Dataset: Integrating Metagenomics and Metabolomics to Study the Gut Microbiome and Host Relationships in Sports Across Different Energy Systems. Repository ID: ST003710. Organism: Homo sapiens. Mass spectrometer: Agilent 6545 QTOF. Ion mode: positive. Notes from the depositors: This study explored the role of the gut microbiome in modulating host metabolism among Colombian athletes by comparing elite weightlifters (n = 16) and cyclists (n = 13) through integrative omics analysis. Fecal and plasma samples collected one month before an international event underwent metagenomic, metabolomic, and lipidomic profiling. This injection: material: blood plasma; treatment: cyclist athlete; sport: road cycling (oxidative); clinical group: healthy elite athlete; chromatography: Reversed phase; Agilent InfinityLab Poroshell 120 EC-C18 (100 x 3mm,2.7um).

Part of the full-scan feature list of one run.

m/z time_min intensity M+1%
1070.600 11.79 2.3e3 63
632.312 11.79 2.1e3 -
81.938 11.79 1.9e3 -
1039.672 11.79 1.7e3 81
604.273 11.79 1.5e3 -
117.935 11.79 1.5e3 -
286.311 11.79 1.5e3 -
584.311 11.79 1.4e3 -
621.275 11.80 6.8e3 50
504.345 11.80 5.6e3 -
611.244 11.80 4.7e3 46
564.324 11.80 4.5e3 42
240.270 11.80 4.3e3 -
1065.685 11.80 4.1e3 -
644.264 11.80 3.4e3 51
78.997 11.80 3.2e3 -
605.278 11.80 2.8e3 -
624.281 11.80 2.8e3 40
660.307 11.80 2.6e3 29
534.355 11.80 2.5e3 -
689.262 11.80 2.4e3 -
660.490 11.80 2.2e3 41
782.507 11.80 2.2e3 -
592.321 11.80 2.0e3 -
614.251 11.80 1.9e3 35
831.335 11.80 1.8e3 -
867.359 11.80 1.7e3 -
590.330 11.80 1.6e3 -
55.935 11.80 1.5e3 -
642.301 11.80 1.3e3 -
617.279 11.80 1.2e3 -
121.040 11.80 1.2e3 -
734.568 11.80 1.2e3 -
184.099 11.82 5.3e3 -
71.929 11.82 2.8e3 -
616.463 11.82 2.5e3 49
298.365 11.82 1.5e3 -
627.261 11.82 1.5e3 -
102.947 11.82 1.3e3 -
572.437 11.84 3.1e3 35
